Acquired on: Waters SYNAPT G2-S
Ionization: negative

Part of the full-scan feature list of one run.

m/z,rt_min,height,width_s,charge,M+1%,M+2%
179.035,13.07,2.9e2,11,-,-,-
552.055,13.09,2.8e2,12,-,-,-
176.014,13.11,2.5e2,11,-,-,-
165.979,13.13,4.3e2,40,-,-,-
865.507,13.13,4.0e2,17,-,-,-
465.306,13.13,3.0e2,16,-,-,-
667.518,13.13,2.8e2,16,-,-,-
453.291,13.13,2.4e2,10,-,-,-
321.211,13.14,4.4e2,14,-,-,-
220.954,13.14,2.5e2,19,-,-,-
424.978,13.16,3.0e2,15,-,-,-
193.087,13.18,4.1e2,20,-,-,-
453.269,13.22,4.8e2,6,-,-,-
279.164,13.24,4.3e2,17,-,-,-
135.971,13.26,7.8e2,35,-,-,-
146.966,13.26,4.1e2,5,-,-,-
296.947,13.27,9.1e2,10,-,-,-
833.523,13.27,4.8e2,4,1,52,-
212.987,13.27,2.9e2,4,-,-,-
228.010,13.29,4.1e3,3,-,-,-
470.947,13.29,4.0e3,3,-,-,-
452.937,13.29,3.5e3,3,-,-,-
201.496,13.29,3.3e3,3,-,-,-
183.002,13.29,2.7e3,5,-,-,-
351.054,13.29,2.5e3,3,-,-,-
221.973,13.29,2.5e3,3,-,-,-
121.029,13.29,2.4e3,4,-,-,-
466.915,13.29,2.1e3,3,-,-,-
485.019,13.29,2.0e3,3,-,-,-
252.043,13.29,2.0e3,3,-,-,-
452.957,13.29,2.0e3,3,-,-,-
551.049,13.29,1.9e3,9,1,36,-
450.941,13.29,1.8e3,3,-,-,-
236.007,13.29,1.7e3,3,-,-,-
181.995,13.29,1.6e3,3,-,-,-
167.509,13.29,1.5e3,3,-,-,-
160.519,13.29,1.5e3,5,-,-,-
218.997,13.29,1.4e3,3,-,-,-
500.994,13.29,1.3e3,3,-,-,-
204.981,13.29,1.3e3,3,-,-,-
